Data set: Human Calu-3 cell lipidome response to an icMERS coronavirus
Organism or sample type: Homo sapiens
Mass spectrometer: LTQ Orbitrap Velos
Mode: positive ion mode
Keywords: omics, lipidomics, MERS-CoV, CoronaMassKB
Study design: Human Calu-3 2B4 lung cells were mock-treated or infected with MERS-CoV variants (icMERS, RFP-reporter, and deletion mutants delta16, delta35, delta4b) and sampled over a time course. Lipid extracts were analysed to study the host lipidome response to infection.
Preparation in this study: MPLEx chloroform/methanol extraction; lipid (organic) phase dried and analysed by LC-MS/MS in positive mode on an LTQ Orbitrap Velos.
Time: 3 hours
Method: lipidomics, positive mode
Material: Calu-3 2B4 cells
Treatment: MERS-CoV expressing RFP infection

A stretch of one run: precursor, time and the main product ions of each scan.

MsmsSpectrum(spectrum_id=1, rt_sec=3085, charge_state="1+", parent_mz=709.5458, mz_values=np.array([184.001, 185.026, 186.009]), intensity_values=np.array([100, 35, 22]))

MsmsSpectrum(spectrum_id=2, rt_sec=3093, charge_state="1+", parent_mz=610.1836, mz_values=np.array([355.070, 221.084, 285.010, 281.051, 149.045, 400.985, 299.062, 266.999, 415.037, 239.095, 147.066, 418.994, 344.977, 326.966]), intensity_values=np.array([100, 35, 28, 22, 17, 17, 16, 14, 10, 10, 6, 5, 4, 3]))

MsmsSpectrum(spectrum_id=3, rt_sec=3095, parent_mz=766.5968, mz_values=np.array([184.073, 625.511, 583.470, 185.077, 146.982, 707.462, 561.488, 186.078]), intensity_values=np.array([100, 16, 12, 10, 8, 7, 3, 3]))

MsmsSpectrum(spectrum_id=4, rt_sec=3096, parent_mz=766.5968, mz_values=np.array([625.607, 707.584, 708.657, 624.663, 184.025, 623.620, 583.637, 668.606]), intensity_values=np.array([100, 32, 29, 12, 12, 8, 5, 4]))

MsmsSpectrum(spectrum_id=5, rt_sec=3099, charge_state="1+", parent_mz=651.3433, mz_values=np.array([634.330, 295.289, 322.031, 277.289, 632.965, 341.355]), intensity_values=np.array([100, 77, 39, 11, 8, 5]))

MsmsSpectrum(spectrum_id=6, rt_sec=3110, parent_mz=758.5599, mz_values=np.array([183.942, 184.928, 503.033, 280.995, 185.937, 429.140, 698.537, 699.532]), intensity_values=np.array([100, 19, 13, 11, 7, 5, 4, 4]))

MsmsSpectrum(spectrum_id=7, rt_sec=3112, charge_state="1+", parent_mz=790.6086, mz_values=np.array([732.596, 605.610, 183.985, 649.582, 604.628, 692.521, 603.604, 731.644, 772.602, 730.624]), intensity_values=np.array([100, 66, 28, 24, 9, 9, 8, 7, 6, 4]))

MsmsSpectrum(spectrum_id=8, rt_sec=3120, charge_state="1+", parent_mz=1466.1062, mz_values=np.array([733.607, 732.590, 734.595, 747.637, 746.635, 916.708, 748.673, 915.660, 917.751, 1407.115]), intensity_values=np.array([100, 76, 35, 15, 10, 7, 6, 4, 3, 3]))

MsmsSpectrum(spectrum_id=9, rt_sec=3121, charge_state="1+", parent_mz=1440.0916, mz_values=np.array([733.589, 732.604, 707.569, 706.598, 734.587, 747.617, 708.564, 721.601, 746.630, 720.614, 1380.035, 916.692, 890.648, 889.623, 915.632]), intensity_values=np.array([100, 90, 90, 83, 18, 16, 14, 13, 13, 12, 9, 7, 6, 6, 5]))

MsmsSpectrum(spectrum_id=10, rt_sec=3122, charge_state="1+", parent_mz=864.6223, mz_values=np.array([540.561, 806.613, 679.612, 702.599, 653.618, 522.603]), intensity_values=np.array([100, 32, 15, 14, 11, 9]))

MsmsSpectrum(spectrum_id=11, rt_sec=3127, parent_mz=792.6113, mz_values=np.array([184.073, 146.982, 609.485, 587.503, 185.077, 694.473, 125.000]), intensity_values=np.array([100, 21, 20, 8, 7, 4, 4]))

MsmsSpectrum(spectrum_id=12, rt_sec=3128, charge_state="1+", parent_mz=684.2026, mz_values=np.array([341.018, 359.029, 264.269, 355.070, 265.272, 221.084, 225.043, 149.045, 429.089, 285.010, 281.052, 400.985, 299.062, 239.095, 266.999, 207.032, 147.066, 223.064, 475.003, 252.268, 282.279, 253.272, 283.283, 418.996, 167.056, 324.985, 266.274, 521.513]), intensity_values=np.array([100, 74, 65, 60, 54, 44, 29, 27, 27, 20, 18, 17, 15, 15, 11, 9, 9, 7, 7, 6, 6, 6, 5, 5, 4, 3, 3, 3]))

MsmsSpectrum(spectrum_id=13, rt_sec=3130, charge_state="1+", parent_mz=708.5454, mz_values=np.array([184.073, 185.077, 186.078]), intensity_values=np.array([100, 26, 11]))

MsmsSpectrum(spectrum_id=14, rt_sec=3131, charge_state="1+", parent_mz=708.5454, mz_values=np.array([184.011, 185.048, 186.023]), intensity_values=np.array([100, 28, 11]))

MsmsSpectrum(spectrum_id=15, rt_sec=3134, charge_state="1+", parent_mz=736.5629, mz_values=np.array([184.073, 186.078, 185.077, 187.081, 125.000]), intensity_values=np.array([100, 33, 29, 8, 6]))

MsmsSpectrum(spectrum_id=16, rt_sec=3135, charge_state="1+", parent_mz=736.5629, mz_values=np.array([184.012, 185.026, 186.015, 187.004, 677.631]), intensity_values=np.array([100, 34, 30, 9, 8]))

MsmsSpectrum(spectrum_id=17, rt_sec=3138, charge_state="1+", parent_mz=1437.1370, mz_values=np.array([732.644, 915.686, 705.699, 746.640, 704.836, 733.680, 916.723, 719.687]), intensity_values=np.array([100, 97, 62, 8, 4, 4, 3, 3]))

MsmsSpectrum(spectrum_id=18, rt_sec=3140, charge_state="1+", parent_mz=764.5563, mz_values=np.array([183.962, 623.518, 524.331, 579.567, 706.578, 283.190, 227.109]), intensity_values=np.array([100, 34, 10, 6, 5, 5, 3]))

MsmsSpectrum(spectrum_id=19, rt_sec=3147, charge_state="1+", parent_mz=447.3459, mz_values=np.array([289.086, 141.018, 307.136, 85.025, 99.048, 148.902]), intensity_values=np.array([100, 74, 39, 21, 18, 6]))

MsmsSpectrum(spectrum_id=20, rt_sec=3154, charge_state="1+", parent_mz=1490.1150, mz_values=np.array([758.605, 732.594, 772.615, 746.610, 1431.048, 941.665, 915.706]), intensity_values=np.array([100, 91, 14, 14, 6, 5, 5]))

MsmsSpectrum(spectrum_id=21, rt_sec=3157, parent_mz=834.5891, mz_values=np.array([183.981, 185.002, 649.654, 186.011]), intensity_values=np.array([100, 24, 11, 10]))

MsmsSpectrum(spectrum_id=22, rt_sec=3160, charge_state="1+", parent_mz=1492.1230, mz_values=np.array([184.073, 125.000, 185.077, 98.984]), intensity_values=np.array([100, 13, 11, 5]))

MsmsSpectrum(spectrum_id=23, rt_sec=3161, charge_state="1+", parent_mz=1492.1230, mz_values=np.array([759.631, 733.639, 758.635, 732.638, 760.643, 734.632, 773.669, 747.648, 746.650, 772.694, 942.768, 916.693, 941.735, 1432.110, 774.603, 1433.067, 915.692, 748.620]), intensity_values=np.array([100, 90, 79, 73, 38, 24, 15, 13, 12, 7, 6, 5, 5, 5, 4, 4, 4, 3]))

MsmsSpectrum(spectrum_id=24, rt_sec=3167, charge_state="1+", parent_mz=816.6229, mz_values=np.array([631.698, 758.721, 184.046, 630.761, 603.598, 718.657, 675.673, 757.687, 629.722, 799.844, 605.623, 798.904, 633.554]), intensity_values=np.array([100, 34, 31, 21, 12, 11, 10, 8, 8, 7, 6, 4, 3]))

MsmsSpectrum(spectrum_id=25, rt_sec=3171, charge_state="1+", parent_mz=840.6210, mz_values=np.array([655.620, 782.544, 654.695, 653.605, 699.643, 822.920]), intensity_values=np.array([100, 61, 18, 8, 6, 3]))

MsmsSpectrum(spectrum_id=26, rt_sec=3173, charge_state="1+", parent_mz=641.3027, mz_values=np.array([624.207, 267.210, 340.013, 249.301, 622.712]), intensity_values=np.array([100, 55, 30, 3, 3]))

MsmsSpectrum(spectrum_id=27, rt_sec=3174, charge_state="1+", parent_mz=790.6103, mz_values=np.array([732.699, 184.030, 605.668, 591.652, 649.644, 692.595, 524.400, 731.826, 604.697, 730.651, 309.333, 603.671]), intensity_values=np.array([100, 73, 52, 20, 14, 10, 8, 7, 6, 5, 4, 4]))

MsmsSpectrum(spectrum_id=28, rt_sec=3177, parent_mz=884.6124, mz_values=np.array([824.745, 866.868, 605.688, 184.090, 630.626, 504.604, 607.133, 869.989, 476.526, 783.837, 599.692, 784.444, 478.564, 795.770, 600.406, 758.799, 815.765, 281.265, 867.743, 602.305, 310.120, 826.828, 740.767, 863.843, 797.663, 588.652, 796.861, 377.354, 869.008, 528.341, 542.607, 233.044, 849.908, 629.073, 685.850, 690.719]), intensity_values=np.array([100, 69, 43, 40, 24, 24, 23, 21, 19, 19, 18, 18, 15, 15, 14, 14, 13, 13, 13, 13, 13, 12, 11, 11, 10, 9, 9, 9, 9, 9, 9, 9, 8, 8, 8, 8]))

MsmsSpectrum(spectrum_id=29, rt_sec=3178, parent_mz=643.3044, mz_values=np.array([626.319, 267.195, 341.998, 625.318, 268.264, 269.324, 340.089, 341.013, 249.258]), intensity_values=np.array([100, 38, 21, 15, 11, 9, 8, 4, 4]))

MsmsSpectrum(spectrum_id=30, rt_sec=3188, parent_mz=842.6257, mz_values=np.array([657.665, 783.716, 784.729, 824.781, 656.759, 184.032, 655.672, 629.795, 782.725, 586.408, 701.594, 628.740, 804.752, 805.719, 659.578, 780.672, 502.382, 631.689, 781.821, 558.234]), intensity_values=np.array([100, 38, 28, 19, 13, 12, 11, 10, 9, 7, 6, 5, 5, 4, 4, 4, 4, 4, 3, 3]))
